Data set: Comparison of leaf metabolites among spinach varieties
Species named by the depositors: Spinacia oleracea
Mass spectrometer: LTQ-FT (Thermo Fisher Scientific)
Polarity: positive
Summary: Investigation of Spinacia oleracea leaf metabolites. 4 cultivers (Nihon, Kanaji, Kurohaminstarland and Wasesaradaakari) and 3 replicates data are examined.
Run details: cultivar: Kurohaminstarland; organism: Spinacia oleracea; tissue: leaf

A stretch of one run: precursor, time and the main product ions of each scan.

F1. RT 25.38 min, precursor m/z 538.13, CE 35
361.16 100
362.15 94

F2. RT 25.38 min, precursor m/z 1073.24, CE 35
972.40 94
1010.14 100

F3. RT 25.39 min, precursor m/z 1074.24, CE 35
371.18 61
547.08 100
749.27 90
792.64 76
894.25 56
1053.22 19
1056.56 52

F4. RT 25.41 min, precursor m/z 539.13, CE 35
361.13 63
362.14 96
363.13 100

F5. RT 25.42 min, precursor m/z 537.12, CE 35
361.10 100

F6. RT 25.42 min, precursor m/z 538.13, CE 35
361.09 100
362.09 65

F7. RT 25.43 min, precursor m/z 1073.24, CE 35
893.21 73
953.42 100

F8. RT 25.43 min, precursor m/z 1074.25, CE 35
424.43 6
426.26 8
677.77 13
748.31 13
923.40 11
941.60 9
951.70 100

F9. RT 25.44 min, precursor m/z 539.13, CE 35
361.16 58
362.16 71
363.15 100

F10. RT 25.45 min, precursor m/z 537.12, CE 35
361.12 100

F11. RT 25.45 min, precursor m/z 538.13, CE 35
361.14 76
362.14 100

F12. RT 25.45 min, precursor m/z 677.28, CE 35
304.99 7
317.11 6
351.38 7
389.57 13
487.01 10
501.09 15
520.05 12
522.10 7
553.74 6
559.64 23
561.32 25
571.54 16
587.17 41
607.42 7
615.88 15
627.13 20
645.18 25
659.38 100

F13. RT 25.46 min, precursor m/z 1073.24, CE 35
413.38 13
517.48 11
849.03 29
910.17 11
932.01 45
946.52 7
973.75 50
1015.11 16
1048.06 100
1052.70 66
1055.26 43
1058.08 23

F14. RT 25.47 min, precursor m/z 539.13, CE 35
361.16 45
362.17 100
363.13 43

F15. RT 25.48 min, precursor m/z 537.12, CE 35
361.09 100

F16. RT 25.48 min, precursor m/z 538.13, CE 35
361.12 61
362.15 100

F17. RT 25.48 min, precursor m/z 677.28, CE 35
303.07 23
416.21 12
464.32 21
471.37 17
500.93 20
558.82 30
564.63 25
604.48 41
607.11 17
609.27 22
627.32 99
633.11 11
645.12 59
647.99 54
659.04 100
659.68 44
661.03 25
665.66 31

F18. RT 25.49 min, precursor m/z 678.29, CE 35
445.05 56
472.38 46
494.04 31
502.19 54
513.75 47
544.51 30
604.16 45
608.60 49
620.29 24
628.26 27
631.51 41
634.29 35
638.00 58
644.90 27
646.42 35
650.70 100
654.38 96
660.33 100

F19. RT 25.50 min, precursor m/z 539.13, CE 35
361.14 57
362.15 100
363.12 78

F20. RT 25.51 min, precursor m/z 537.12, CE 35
361.12 100

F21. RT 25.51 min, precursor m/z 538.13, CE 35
361.07 100
362.06 64

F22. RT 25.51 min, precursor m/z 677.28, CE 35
429.33 9
497.36 10
527.28 12
531.31 10
535.90 10
548.72 11
566.06 12
568.51 12
601.14 11
625.91 23
627.10 35
629.13 11
631.26 9
643.35 14
645.28 42
659.02 100
659.84 17
665.20 19

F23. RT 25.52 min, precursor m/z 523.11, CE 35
347.12 100
361.15 4

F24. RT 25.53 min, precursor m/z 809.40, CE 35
481.43 10
553.71 13
632.98 7
653.32 6
664.11 6
678.66 13
680.25 13
697.11 8
764.32 17
765.33 7
776.34 5
780.26 100
781.27 17
786.64 5
788.40 22
790.26 7
791.43 34
792.44 12

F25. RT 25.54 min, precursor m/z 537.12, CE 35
361.06 100

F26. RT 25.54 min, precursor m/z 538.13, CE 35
361.12 60
362.11 100

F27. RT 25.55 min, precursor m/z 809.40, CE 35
396.29 26
397.20 13
647.30 21
655.28 29
680.37 67
681.32 16
686.91 16
705.20 14
727.54 14
746.43 14
749.36 16
764.49 16
780.31 100
781.30 50
783.12 32
790.12 45
790.98 25
791.74 35

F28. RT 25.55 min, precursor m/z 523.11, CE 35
347.11 100
361.07 5

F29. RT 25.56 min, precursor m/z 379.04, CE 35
310.14 41
311.12 100

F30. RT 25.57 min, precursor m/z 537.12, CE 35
361.07 100

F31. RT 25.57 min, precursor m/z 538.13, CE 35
361.14 100
362.14 61

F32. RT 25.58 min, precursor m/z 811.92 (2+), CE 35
666.12 9
666.94 15
680.16 25
680.90 52
722.87 5
723.55 10
728.23 6
736.81 51
737.51 100
788.93 29
794.14 12
1066.50 6
1067.44 7
1164.58 8
1165.59 12
1166.55 17
1222.44 4
1223.51 10

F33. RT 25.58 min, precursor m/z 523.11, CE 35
347.11 100
361.16 5

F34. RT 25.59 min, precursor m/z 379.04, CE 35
310.00 31
310.98 100

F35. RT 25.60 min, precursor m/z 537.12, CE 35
361.08 100

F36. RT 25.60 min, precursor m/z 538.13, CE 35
361.14 58
362.15 100

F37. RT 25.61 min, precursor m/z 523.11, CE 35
347.12 100
361.06 3

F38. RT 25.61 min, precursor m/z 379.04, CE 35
309.98 29
310.95 100

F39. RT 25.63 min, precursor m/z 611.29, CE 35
195.27 13
196.14 9
236.21 7
366.18 13
367.21 9
369.24 10
370.20 8
397.16 36
398.19 75
399.21 80
436.14 10
437.05 9
438.12 13
448.13 23
449.18 71
450.23 100
578.25 6
579.21 43

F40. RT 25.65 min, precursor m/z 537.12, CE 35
361.07 100

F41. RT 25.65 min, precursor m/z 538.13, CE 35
361.14 100
362.12 78

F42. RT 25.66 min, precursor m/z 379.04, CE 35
310.14 42
311.00 100

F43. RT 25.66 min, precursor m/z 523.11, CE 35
347.07 100

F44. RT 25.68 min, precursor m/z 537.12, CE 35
361.12 100

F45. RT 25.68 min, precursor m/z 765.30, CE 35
401.16 4
550.20 14
576.20 25
593.99 4
608.18 100
673.19 4
689.27 4
697.19 7
705.15 9
715.19 11
729.12 39
733.23 60
747.08 13

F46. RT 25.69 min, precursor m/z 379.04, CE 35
310.00 34
310.97 100

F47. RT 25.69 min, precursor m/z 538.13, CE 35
361.16 47
362.13 100

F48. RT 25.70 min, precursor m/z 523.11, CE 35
347.08 100

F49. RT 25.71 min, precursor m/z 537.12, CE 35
361.18 100

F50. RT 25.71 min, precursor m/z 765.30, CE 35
401.24 3
550.19 15
564.18 2
576.18 28
594.28 3
602.21 3
608.12 100
673.29 4
689.21 4
697.13 8
705.12 6
715.18 13
729.09 44
733.15 65
747.20 10
748.17 2

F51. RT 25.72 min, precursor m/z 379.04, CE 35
309.99 27
310.98 100

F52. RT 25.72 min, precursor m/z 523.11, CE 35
347.07 100

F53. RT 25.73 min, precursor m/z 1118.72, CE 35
810.54 24
836.72 32
864.33 83
943.36 100
1101.57 45

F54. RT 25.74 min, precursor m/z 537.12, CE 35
347.12 7
361.05 100

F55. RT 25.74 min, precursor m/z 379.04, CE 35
310.14 40
311.09 100

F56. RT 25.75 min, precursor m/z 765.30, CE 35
401.10 3
550.17 19
576.20 35
593.93 3
603.33 2
608.14 100
673.21 5
689.29 7
697.16 11
705.18 9
715.08 18
728.61 2
729.25 42
733.21 89
747.03 16

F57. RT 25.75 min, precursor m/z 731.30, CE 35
229.13 43
543.97 13
558.45 23
596.45 17
615.52 14
620.96 13
663.15 31
666.33 43
671.30 19
688.73 58
692.75 21
693.46 100
699.13 45
700.31 17
709.47 65
713.40 14
716.25 22
719.79 17

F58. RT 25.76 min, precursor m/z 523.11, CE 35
347.09 100

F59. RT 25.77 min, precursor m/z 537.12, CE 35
347.09 15
361.07 100

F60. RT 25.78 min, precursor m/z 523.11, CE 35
347.09 100

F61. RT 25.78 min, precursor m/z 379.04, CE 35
310.07 39
310.97 100

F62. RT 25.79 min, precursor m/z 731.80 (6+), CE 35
688.88 13
693.63 10
709.60 19
710.41 6
719.89 6
793.42 7
795.60 12
799.33 33
822.97 12
824.90 7
826.36 59
828.43 25
831.99 100
838.60 10
904.28 6
950.15 6
991.21 8
998.67 6

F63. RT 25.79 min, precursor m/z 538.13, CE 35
347.09 21
348.12 24
361.14 88
362.13 100

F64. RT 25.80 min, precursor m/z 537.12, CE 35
347.05 29
361.12 100

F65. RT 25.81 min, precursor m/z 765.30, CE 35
401.22 4
445.09 2
532.23 3
550.20 21
576.11 44
594.02 6
608.08 63
647.09 2
673.22 6
679.21 3
689.15 8
697.25 9
705.14 10
715.20 15
729.11 15
733.19 100
747.05 12

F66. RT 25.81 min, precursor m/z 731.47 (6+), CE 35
687.41 7
688.83 8
693.00 10
693.66 10
789.96 7
793.48 16
794.18 11
795.66 12
799.28 49
822.89 11
826.34 65
828.50 18
831.89 100
838.64 12
904.34 6
943.50 9
950.24 11
998.72 14

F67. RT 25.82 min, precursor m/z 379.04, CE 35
310.01 32
310.98 100

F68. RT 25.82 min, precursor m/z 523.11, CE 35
347.10 100

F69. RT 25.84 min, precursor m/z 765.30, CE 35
401.24 4
532.10 3
550.18 23
576.21 41
594.18 5
608.17 66
647.12 2
673.25 6
679.13 2
689.21 9
697.27 8
705.23 9
715.24 19
729.22 14
733.12 100
747.10 11

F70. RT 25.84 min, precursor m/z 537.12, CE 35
347.11 36
361.11 100

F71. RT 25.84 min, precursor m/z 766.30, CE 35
401.09 3
550.29 9
551.29 16
576.10 12
577.22 35
595.05 5
608.15 21
609.10 48
674.16 6
690.30 7
698.13 9
706.05 9
716.10 18
729.62 5
730.30 11
733.39 18
734.18 100
747.98 16

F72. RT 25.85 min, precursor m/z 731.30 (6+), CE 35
229.16 5
693.37 17
709.47 8
790.16 5
793.72 23
795.07 5
795.71 6
799.23 40
806.15 8
822.76 15
826.34 56
827.81 6
828.43 16
831.90 100
838.24 6
950.51 7
991.17 8
999.00 8

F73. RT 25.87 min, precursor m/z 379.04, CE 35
309.96 30
310.94 100

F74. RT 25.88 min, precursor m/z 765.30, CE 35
401.11 5
445.07 2
532.22 3
550.23 20
564.17 2
576.14 38
594.07 5
608.07 63
647.28 2
673.17 5
689.23 6
697.17 7
705.23 7
715.23 16
729.08 11
733.22 100
747.10 10
